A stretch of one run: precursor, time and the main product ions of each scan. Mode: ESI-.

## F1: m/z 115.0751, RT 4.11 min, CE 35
STRONG (above 50% of base peak): [115.0753]
MEDIUM (10-50%): [71.0126, 71.0491, 97.9301]
WEAK (below 10%): [59.0126, 60.0390, 67.0927, 73.0395]

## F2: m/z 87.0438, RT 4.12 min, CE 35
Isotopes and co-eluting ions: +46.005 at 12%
STRONG (above 50% of base peak): [87.0439]
WEAK (below 10%): [59.9381, 62.9485, 64.9037, 76.9485]

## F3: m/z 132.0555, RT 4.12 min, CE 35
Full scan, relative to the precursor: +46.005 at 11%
STRONG (above 50% of base peak): [67.0289, 91.0289, 132.0556]
MEDIUM (10-50%): [65.0132, 81.0446, 105.0446]
WEAK (below 10%): [70.0863, 77.0133, 93.0001, 101.0768]

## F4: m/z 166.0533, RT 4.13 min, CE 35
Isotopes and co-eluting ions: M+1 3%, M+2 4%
STRONG (above 50% of base peak): [166.0536]
MEDIUM (10-50%): [79.9562]
WEAK (below 10%): [80.9640]

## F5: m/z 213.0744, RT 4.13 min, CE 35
STRONG (above 50% of base peak): [213.0781]
MEDIUM (10-50%): [64.9691, 149.1156]
WEAK (below 10%): [63.9612, 92.0494, 93.0527, 136.0429, 141.0006, 142.0042, 147.0999]

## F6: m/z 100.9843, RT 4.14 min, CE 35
STRONG (above 50% of base peak): [56.9946, 60.9919]
MEDIUM (10-50%): [51.9327, 53.9132, 58.0287, 61.9873, 65.0922, 66.0577, 73.9437, 84.9501]

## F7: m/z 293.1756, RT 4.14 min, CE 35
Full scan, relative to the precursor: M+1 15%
STRONG (above 50% of base peak): [221.1543, 236.1052]
MEDIUM (10-50%): [220.1464, 293.1772]
WEAK (below 10%): [61.9871, 71.0126, 146.9648, 192.1148, 222.8882, 237.1122]

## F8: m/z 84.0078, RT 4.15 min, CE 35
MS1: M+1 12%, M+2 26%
STRONG (above 50% of base peak): [57.0333, 73.0954]

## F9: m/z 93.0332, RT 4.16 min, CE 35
STRONG (above 50% of base peak): [93.0334]
WEAK (below 10%): [61.9479, 65.0134, 65.0385, 65.9973, 66.0167, 66.0337, 73.0103, 74.9895]

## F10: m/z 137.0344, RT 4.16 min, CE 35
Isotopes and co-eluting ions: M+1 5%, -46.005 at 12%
STRONG (above 50% of base peak): [93.0446]
MEDIUM (10-50%): [137.0346]
WEAK (below 10%): [66.0336, 79.9561]

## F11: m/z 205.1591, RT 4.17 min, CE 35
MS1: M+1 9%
STRONG (above 50% of base peak): [205.1592]
WEAK (below 10%): [56.9946, 59.9841, 166.0536, 189.1280]

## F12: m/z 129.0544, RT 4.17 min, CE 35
STRONG (above 50% of base peak): [61.0789, 83.8665, 103.9524, 115.0691, 129.0551]

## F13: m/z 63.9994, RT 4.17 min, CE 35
STRONG (above 50% of base peak): [63.9914]
MEDIUM (10-50%): [63.9995]
WEAK (below 10%): [62.9961, 63.9613]

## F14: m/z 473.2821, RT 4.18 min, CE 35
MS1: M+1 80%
STRONG (above 50% of base peak): [473.2824]
WEAK (below 10%): [70.0746, 76.9245, 127.1286, 191.8071, 205.1589, 442.5234, 455.2291, 457.2510]

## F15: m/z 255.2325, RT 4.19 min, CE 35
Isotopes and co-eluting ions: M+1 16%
STRONG (above 50% of base peak): [255.2328]
WEAK (below 10%): [218.1989]

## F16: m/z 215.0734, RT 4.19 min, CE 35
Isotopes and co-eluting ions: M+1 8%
STRONG (above 50% of base peak): [215.0736]
MEDIUM (10-50%): [65.9570, 66.9648, 149.1155]
WEAK (below 10%): [85.0282, 93.0527, 142.9963, 143.9998, 144.0081, 147.0999]

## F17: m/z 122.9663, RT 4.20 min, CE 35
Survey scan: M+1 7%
STRONG (above 50% of base peak): [56.9946, 81.0445]
MEDIUM (10-50%): [58.0074, 58.0286, 59.9839, 64.0180, 82.0286, 95.0558, 95.0604, 110.0055]

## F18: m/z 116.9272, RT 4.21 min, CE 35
STRONG (above 50% of base peak): [116.9274]
MEDIUM (10-50%): [99.9246]
WEAK (below 10%): [73.0282, 90.0085]

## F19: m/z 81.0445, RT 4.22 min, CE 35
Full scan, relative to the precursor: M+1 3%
STRONG (above 50% of base peak): [81.0446]
MEDIUM (10-50%): [65.0133]
WEAK (below 10%): [64.0180, 78.9579]

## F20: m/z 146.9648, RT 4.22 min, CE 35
STRONG (above 50% of base peak): [61.9871]
WEAK (below 10%): [119.0238]

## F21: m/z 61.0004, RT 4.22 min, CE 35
STRONG (above 50% of base peak): [60.9919]

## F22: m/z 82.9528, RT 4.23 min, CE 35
STRONG (above 50% of base peak): [82.9529]
WEAK (below 10%): [66.9580]

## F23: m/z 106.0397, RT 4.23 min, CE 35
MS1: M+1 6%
STRONG (above 50% of base peak): [106.0399]
MEDIUM (10-50%): [64.0180, 65.0133]
WEAK (below 10%): [59.9953, 79.0289]

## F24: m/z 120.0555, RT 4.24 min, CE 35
STRONG (above 50% of base peak): [120.0556]
WEAK (below 10%): [61.9872, 65.0133, 65.9974, 79.9981]

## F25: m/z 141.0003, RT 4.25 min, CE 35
STRONG (above 50% of base peak): [63.9613, 74.9926, 141.0007]
MEDIUM (10-50%): [84.0276, 85.9211, 93.0334]

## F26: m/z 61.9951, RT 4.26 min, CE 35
STRONG (above 50% of base peak): [61.9871]
MEDIUM (10-50%): [61.9952]
WEAK (below 10%): [60.9919]

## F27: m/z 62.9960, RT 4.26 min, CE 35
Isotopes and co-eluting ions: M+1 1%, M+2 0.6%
STRONG (above 50% of base peak): [62.9961]
WEAK (below 10%): [60.9920]

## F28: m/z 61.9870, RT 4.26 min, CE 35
STRONG (above 50% of base peak): [61.9871]
MEDIUM (10-50%): [61.9952]

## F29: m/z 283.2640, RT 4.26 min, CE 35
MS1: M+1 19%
STRONG (above 50% of base peak): [283.2642]

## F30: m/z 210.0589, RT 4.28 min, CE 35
STRONG (above 50% of base peak): [141.0006, 156.0116, 210.0590]
MEDIUM (10-50%): [63.9613, 64.9691]
WEAK (below 10%): [91.0415, 92.0493, 144.0808, 146.0968]

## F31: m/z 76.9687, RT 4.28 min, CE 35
STRONG (above 50% of base peak): [76.9688]
WEAK (below 10%): [59.9661, 59.9841]

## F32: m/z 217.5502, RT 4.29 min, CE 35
STRONG (above 50% of base peak): [52.0659, 74.0204, 102.8779, 139.1483]

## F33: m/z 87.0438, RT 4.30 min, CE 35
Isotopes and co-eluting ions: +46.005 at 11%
STRONG (above 50% of base peak): [87.0439]
WEAK (below 10%): [51.5338, 70.6809, 84.5062]

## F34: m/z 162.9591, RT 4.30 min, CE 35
STRONG (above 50% of base peak): [56.9946]
MEDIUM (10-50%): [121.0508, 122.9665, 140.9770]
WEAK (below 10%): [61.9871, 82.0398, 118.9913, 121.0399, 136.0507, 162.9597]

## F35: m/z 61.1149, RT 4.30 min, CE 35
STRONG (above 50% of base peak): [60.9919]

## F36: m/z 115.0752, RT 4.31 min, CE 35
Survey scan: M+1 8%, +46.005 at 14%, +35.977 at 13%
STRONG (above 50% of base peak): [115.0753]
MEDIUM (10-50%): [71.0126, 71.0490, 73.0395, 97.9301]
WEAK (below 10%): [55.0009, 88.1243, 97.0284]

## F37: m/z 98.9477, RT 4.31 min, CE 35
STRONG (above 50% of base peak): [98.9479]
WEAK (below 10%): [50.9015, 82.9529]

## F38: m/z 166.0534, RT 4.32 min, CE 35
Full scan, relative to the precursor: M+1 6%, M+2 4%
STRONG (above 50% of base peak): [166.0535]
MEDIUM (10-50%): [79.9561]
WEAK (below 10%): [80.9639]

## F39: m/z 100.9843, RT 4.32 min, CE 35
STRONG (above 50% of base peak): [56.9946, 58.0287, 60.9919]
MEDIUM (10-50%): [84.9498]

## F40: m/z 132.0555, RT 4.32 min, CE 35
STRONG (above 50% of base peak): [67.0289, 91.0289, 132.0556]
MEDIUM (10-50%): [65.0132, 77.0133, 81.0444, 93.0001, 105.0446]
WEAK (below 10%): [80.1134, 112.9132]

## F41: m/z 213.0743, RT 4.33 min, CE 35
STRONG (above 50% of base peak): [213.0780]
MEDIUM (10-50%): [64.9690, 149.1155]
WEAK (below 10%): [63.9612, 92.0493, 93.0527, 136.0428, 141.0006, 142.0041, 147.0998]

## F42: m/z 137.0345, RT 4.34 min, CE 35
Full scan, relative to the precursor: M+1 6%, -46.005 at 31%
STRONG (above 50% of base peak): [93.0446]
MEDIUM (10-50%): [137.0347]
WEAK (below 10%): [66.0337, 79.9562]

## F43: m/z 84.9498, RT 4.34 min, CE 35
STRONG (above 50% of base peak): [84.9500]
WEAK (below 10%): [68.9551]

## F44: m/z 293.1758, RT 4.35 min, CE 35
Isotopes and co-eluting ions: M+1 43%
STRONG (above 50% of base peak): [221.1543, 236.1051]
MEDIUM (10-50%): [220.1464, 293.1777]
WEAK (below 10%): [61.9871, 71.0127, 79.9561, 146.9651, 192.1151, 218.9036]

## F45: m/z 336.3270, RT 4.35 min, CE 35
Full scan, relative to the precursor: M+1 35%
STRONG (above 50% of base peak): [336.3274]
WEAK (below 10%): [58.0286, 61.9785, 161.0441, 254.9054, 271.2443, 274.8801, 301.7169, 318.8882]

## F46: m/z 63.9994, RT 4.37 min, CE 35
STRONG (above 50% of base peak): [63.9914]
MEDIUM (10-50%): [63.9994]
WEAK (below 10%): [63.9612]

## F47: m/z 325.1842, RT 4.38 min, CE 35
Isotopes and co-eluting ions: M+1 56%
STRONG (above 50% of base peak): [325.1844]
MEDIUM (10-50%): [183.0116]
WEAK (below 10%): [61.9871, 62.9831, 88.0092, 95.9801, 184.0192, 221.8797, 267.0969, 272.9337]

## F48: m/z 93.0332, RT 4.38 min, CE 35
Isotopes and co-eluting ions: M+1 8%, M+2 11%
STRONG (above 50% of base peak): [93.0333]
WEAK (below 10%): [65.0133, 65.0384, 65.9973, 66.0336, 73.0102, 74.9895, 76.9863]

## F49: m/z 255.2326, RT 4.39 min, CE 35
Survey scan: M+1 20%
STRONG (above 50% of base peak): [255.2329]

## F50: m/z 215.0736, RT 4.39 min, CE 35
STRONG (above 50% of base peak): [215.0737]
MEDIUM (10-50%): [65.9570, 66.9648, 149.1155]
WEAK (below 10%): [93.0527, 138.0387, 142.9963, 143.9998, 144.0078, 147.0999]

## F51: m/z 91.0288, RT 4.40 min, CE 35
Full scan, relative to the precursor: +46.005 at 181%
STRONG (above 50% of base peak): [91.0289]
MEDIUM (10-50%): [50.0024, 74.9895]
WEAK (below 10%): [52.9030, 59.0126, 59.9661, 64.0181, 75.9610, 80.1051, 84.0365]

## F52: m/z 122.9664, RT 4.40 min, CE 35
STRONG (above 50% of base peak): [81.0446]
MEDIUM (10-50%): [56.9946, 56.9962, 58.0047, 58.0287, 59.9841, 60.9919, 82.0285, 82.9529]
WEAK (below 10%): [57.0675]

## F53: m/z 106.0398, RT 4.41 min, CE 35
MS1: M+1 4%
STRONG (above 50% of base peak): [106.0399]
MEDIUM (10-50%): [64.0181, 65.0133]
WEAK (below 10%): [59.9953, 73.9296, 79.0288]

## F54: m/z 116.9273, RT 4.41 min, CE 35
STRONG (above 50% of base peak): [116.9274]
MEDIUM (10-50%): [99.9246]
WEAK (below 10%): [73.0283]

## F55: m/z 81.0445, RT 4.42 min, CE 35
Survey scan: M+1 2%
STRONG (above 50% of base peak): [81.0446]
MEDIUM (10-50%): [65.0133]
WEAK (below 10%): [64.0180, 78.9579]

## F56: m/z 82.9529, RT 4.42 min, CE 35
STRONG (above 50% of base peak): [82.9529]
WEAK (below 10%): [66.9580]

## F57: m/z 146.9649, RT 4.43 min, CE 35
STRONG (above 50% of base peak): [61.9871]
WEAK (below 10%): [119.0240]

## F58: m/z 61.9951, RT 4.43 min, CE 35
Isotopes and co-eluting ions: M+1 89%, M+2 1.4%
STRONG (above 50% of base peak): [61.9871]
MEDIUM (10-50%): [61.9952]
WEAK (below 10%): [60.9920]

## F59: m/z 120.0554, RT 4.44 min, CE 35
STRONG (above 50% of base peak): [120.0555]
WEAK (below 10%): [61.9871, 65.0132, 65.9973, 79.0289, 103.1068, 103.9191]

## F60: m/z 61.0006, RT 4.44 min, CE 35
STRONG (above 50% of base peak): [60.9919]

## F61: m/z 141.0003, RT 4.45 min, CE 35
STRONG (above 50% of base peak): [63.9612, 74.9925, 141.0006]
MEDIUM (10-50%): [88.1167, 89.0771, 93.0330]

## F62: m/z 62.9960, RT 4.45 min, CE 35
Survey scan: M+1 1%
STRONG (above 50% of base peak): [62.9961]

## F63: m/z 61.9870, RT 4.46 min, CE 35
STRONG (above 50% of base peak): [61.9872]
MEDIUM (10-50%): [61.9952]
WEAK (below 10%): [60.9919]

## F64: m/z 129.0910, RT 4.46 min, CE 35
STRONG (above 50% of base peak): [129.0908]
MEDIUM (10-50%): [52.0043, 61.8888, 83.0492, 85.0642, 95.0083]

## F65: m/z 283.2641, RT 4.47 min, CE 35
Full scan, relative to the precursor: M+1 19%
STRONG (above 50% of base peak): [283.2642]

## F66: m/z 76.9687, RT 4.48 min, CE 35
STRONG (above 50% of base peak): [76.9688]
WEAK (below 10%): [59.9661, 59.9841]

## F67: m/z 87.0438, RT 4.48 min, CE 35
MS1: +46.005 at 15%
STRONG (above 50% of base peak): [87.0439]
WEAK (below 10%): [54.0443, 79.9824]

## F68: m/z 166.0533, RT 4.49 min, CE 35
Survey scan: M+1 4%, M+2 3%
STRONG (above 50% of base peak): [166.0535]
MEDIUM (10-50%): [79.9561]
WEAK (below 10%): [80.9639]

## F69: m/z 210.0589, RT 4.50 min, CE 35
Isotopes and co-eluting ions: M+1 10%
STRONG (above 50% of base peak): [141.0005, 156.0116, 210.0589]
MEDIUM (10-50%): [63.9612, 64.9691]
WEAK (below 10%): [92.0493, 144.0811, 146.0965, 156.0556, 183.0671]

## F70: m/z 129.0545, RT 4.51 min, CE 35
STRONG (above 50% of base peak): [85.0283, 129.0545]
MEDIUM (10-50%): [105.9934]

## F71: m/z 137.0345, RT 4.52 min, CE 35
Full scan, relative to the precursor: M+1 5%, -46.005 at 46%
STRONG (above 50% of base peak): [93.0446]
MEDIUM (10-50%): [137.0346]
WEAK (below 10%): [65.9973, 79.9561]

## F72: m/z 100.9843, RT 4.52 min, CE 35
STRONG (above 50% of base peak): [56.9945]
MEDIUM (10-50%): [58.0286, 60.9919]

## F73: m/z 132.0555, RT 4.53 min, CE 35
STRONG (above 50% of base peak): [67.0290, 91.0289, 132.0557]
MEDIUM (10-50%): [65.0133, 81.0446, 105.0446]
WEAK (below 10%): [64.0181, 77.0133, 80.0764, 93.0002]

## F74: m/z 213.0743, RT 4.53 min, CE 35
STRONG (above 50% of base peak): [213.0780]
MEDIUM (10-50%): [63.9612, 64.9691, 149.1156]
WEAK (below 10%): [92.0494, 93.0527, 136.0428, 141.0005, 142.0043, 147.0999]

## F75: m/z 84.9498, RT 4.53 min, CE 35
STRONG (above 50% of base peak): [84.9499]
WEAK (below 10%): [68.9551]

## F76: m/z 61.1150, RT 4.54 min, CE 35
STRONG (above 50% of base peak): [60.9919]

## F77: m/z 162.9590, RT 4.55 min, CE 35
STRONG (above 50% of base peak): [56.9946]
MEDIUM (10-50%): [121.0509, 122.9665, 140.9772]
WEAK (below 10%): [61.9872, 82.0398, 121.0395, 135.0442, 136.0506, 162.9590]

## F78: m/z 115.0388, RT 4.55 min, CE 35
STRONG (above 50% of base peak): [71.0490]
MEDIUM (10-50%): [71.0125, 73.0394, 97.9300, 115.0389]
WEAK (below 10%): [59.0125, 69.0331, 86.8872, 97.0281]

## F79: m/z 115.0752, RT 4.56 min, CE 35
STRONG (above 50% of base peak): [71.0490, 115.0753]
MEDIUM (10-50%): [73.0395, 97.9300]
WEAK (below 10%): [71.0127, 97.0283]

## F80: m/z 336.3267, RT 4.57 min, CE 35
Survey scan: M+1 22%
STRONG (above 50% of base peak): [336.3274]
WEAK (below 10%): [58.0285, 61.9872, 70.9385, 84.9499, 169.0361, 222.7598, 254.9066, 274.8816, 318.8879]

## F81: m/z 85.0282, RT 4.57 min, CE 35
STRONG (above 50% of base peak): [68.9551, 85.0282]

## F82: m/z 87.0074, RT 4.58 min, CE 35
STRONG (above 50% of base peak): [87.0076]
MEDIUM (10-50%): [57.3099, 58.1696, 63.1666, 64.7594]

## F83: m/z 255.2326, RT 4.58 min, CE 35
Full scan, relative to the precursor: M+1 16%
STRONG (above 50% of base peak): [255.2328]

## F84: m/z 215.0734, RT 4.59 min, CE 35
STRONG (above 50% of base peak): [215.0737]
MEDIUM (10-50%): [65.9570, 66.9648, 149.1155]
WEAK (below 10%): [92.0494, 93.0527, 142.9966, 143.9997, 144.0082, 147.0999]

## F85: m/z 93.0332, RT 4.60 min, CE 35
STRONG (above 50% of base peak): [93.0333]
WEAK (below 10%): [65.0133, 65.0384, 65.9973, 66.0337, 73.0103, 74.9895]

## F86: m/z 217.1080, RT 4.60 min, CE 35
STRONG (above 50% of base peak): [60.0643, 77.9628, 96.0830, 101.0917, 116.9271, 118.9411, 145.0118, 217.1083]

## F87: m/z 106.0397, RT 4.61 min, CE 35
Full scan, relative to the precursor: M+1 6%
STRONG (above 50% of base peak): [106.0399]
MEDIUM (10-50%): [64.0180, 65.0133]
WEAK (below 10%): [59.9953, 67.9701, 79.0289, 103.9187]

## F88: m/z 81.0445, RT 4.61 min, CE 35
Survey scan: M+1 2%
STRONG (above 50% of base peak): [81.0446]
MEDIUM (10-50%): [65.0133]
WEAK (below 10%): [64.0181, 78.9579]

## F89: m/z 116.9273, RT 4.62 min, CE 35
STRONG (above 50% of base peak): [116.9274]
MEDIUM (10-50%): [99.9246]
WEAK (below 10%): [57.0334, 73.0282, 90.0085]

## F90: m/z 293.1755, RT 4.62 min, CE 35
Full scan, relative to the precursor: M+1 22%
STRONG (above 50% of base peak): [221.1543, 236.1051]
MEDIUM (10-50%): [220.1464, 293.1776]
WEAK (below 10%): [61.9871, 71.0126, 79.9562, 146.9650, 192.1151, 218.0945]

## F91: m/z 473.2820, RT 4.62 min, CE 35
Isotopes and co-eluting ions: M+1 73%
STRONG (above 50% of base peak): [473.2825]
WEAK (below 10%): [70.0937, 110.8920, 119.1528, 123.8652, 205.1592, 391.4768, 394.4591, 457.2512]

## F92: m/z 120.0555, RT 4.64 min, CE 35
STRONG (above 50% of base peak): [120.0556]
WEAK (below 10%): [61.9872, 65.0132, 65.9973, 79.0290, 103.9191]

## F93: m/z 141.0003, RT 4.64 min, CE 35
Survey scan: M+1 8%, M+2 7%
STRONG (above 50% of base peak): [63.9612, 74.9927, 141.0007]
MEDIUM (10-50%): [67.0161, 73.0467, 93.0333, 96.9753, 97.9247, 106.9525, 114.0085]

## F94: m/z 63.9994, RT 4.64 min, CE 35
STRONG (above 50% of base peak): [63.9914]
MEDIUM (10-50%): [63.9995]
WEAK (below 10%): [63.9612]

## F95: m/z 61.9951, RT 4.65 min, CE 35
STRONG (above 50% of base peak): [61.9872]
MEDIUM (10-50%): [61.9952]
WEAK (below 10%): [60.9919]

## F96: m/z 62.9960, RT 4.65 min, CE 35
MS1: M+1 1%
STRONG (above 50% of base peak): [62.9961]
WEAK (below 10%): [60.9919]

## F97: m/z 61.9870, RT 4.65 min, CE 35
STRONG (above 50% of base peak): [61.9872]
MEDIUM (10-50%): [61.9952]
WEAK (below 10%): [60.9919]

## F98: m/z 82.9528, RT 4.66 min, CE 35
STRONG (above 50% of base peak): [82.9529]
WEAK (below 10%): [66.9580]

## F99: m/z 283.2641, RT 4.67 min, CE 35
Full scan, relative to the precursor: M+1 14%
STRONG (above 50% of base peak): [283.2642]

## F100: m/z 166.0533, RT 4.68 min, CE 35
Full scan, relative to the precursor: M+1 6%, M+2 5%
STRONG (above 50% of base peak): [166.0535]
MEDIUM (10-50%): [79.9561]
WEAK (below 10%): [80.9639]

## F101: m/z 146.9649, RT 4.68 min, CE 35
STRONG (above 50% of base peak): [61.9871]
WEAK (below 10%): [105.0446, 119.0240]

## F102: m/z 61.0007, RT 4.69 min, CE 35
STRONG (above 50% of base peak): [60.9919]

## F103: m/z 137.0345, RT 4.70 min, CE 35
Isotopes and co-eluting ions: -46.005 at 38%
STRONG (above 50% of base peak): [93.0446]
MEDIUM (10-50%): [137.0346]
WEAK (below 10%): [65.9973, 79.9561]

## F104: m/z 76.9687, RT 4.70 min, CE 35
STRONG (above 50% of base peak): [76.9688]
WEAK (below 10%): [59.9660, 59.9840]

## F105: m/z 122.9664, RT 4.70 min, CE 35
STRONG (above 50% of base peak): [56.9946, 81.0445]
MEDIUM (10-50%): [58.0286, 59.9840, 60.9919, 65.0133, 82.0286]

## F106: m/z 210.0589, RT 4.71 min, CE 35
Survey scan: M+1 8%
STRONG (above 50% of base peak): [141.0005, 156.0116, 210.0589]
MEDIUM (10-50%): [63.9612, 64.9691]
WEAK (below 10%): [92.0493, 93.0333, 134.0270]

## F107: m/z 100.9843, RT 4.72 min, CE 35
STRONG (above 50% of base peak): [56.9946, 60.9919]
MEDIUM (10-50%): [82.0026, 84.9498]

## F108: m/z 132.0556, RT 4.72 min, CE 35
STRONG (above 50% of base peak): [67.0289, 91.0289, 132.0557]
MEDIUM (10-50%): [65.0132, 81.0446, 105.0446]
WEAK (below 10%): [50.0023, 77.0133, 93.0001, 118.0855]

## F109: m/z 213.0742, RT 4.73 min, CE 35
STRONG (above 50% of base peak): [213.0780]
MEDIUM (10-50%): [64.9690, 149.1155]
WEAK (below 10%): [63.9612, 92.0494, 93.0527, 136.0428, 141.0006, 142.0042, 147.0999]

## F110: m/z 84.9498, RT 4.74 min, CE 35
STRONG (above 50% of base peak): [84.9499]
WEAK (below 10%): [68.9550]

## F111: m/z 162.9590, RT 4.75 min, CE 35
STRONG (above 50% of base peak): [56.9945]
MEDIUM (10-50%): [121.0508, 122.9664, 140.9771]
WEAK (below 10%): [61.9871, 78.9177, 79.9016, 82.0397, 136.0504, 162.9589]

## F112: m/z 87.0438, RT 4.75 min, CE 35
STRONG (above 50% of base peak): [87.0439]
WEAK (below 10%): [80.8683]

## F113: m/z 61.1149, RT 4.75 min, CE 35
STRONG (above 50% of base peak): [60.9919]

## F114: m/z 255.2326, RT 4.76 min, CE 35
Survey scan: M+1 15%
STRONG (above 50% of base peak): [255.2327]

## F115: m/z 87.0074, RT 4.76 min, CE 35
STRONG (above 50% of base peak): [87.0075]
MEDIUM (10-50%): [67.0932]

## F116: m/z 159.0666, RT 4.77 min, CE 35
STRONG (above 50% of base peak): [78.9176]
MEDIUM (10-50%): [61.9873, 65.0133, 93.0528, 106.0398, 118.0401, 118.9409, 132.0556, 159.0664]
WEAK (below 10%): [115.0752]

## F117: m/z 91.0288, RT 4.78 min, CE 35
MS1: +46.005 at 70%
STRONG (above 50% of base peak): [91.0290]
MEDIUM (10-50%): [50.0024, 74.9896]
WEAK (below 10%): [53.9337, 59.0127, 59.9661, 64.0181, 65.0133, 75.9610]

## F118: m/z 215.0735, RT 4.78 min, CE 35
STRONG (above 50% of base peak): [215.0736]
MEDIUM (10-50%): [65.9570, 66.9648, 149.1155]
WEAK (below 10%): [92.0493, 93.0527, 142.9963, 143.9998, 144.0081, 147.0998]

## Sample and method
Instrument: Q Exactive
Method: HILIC negative mode DDA
Run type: blank
Study: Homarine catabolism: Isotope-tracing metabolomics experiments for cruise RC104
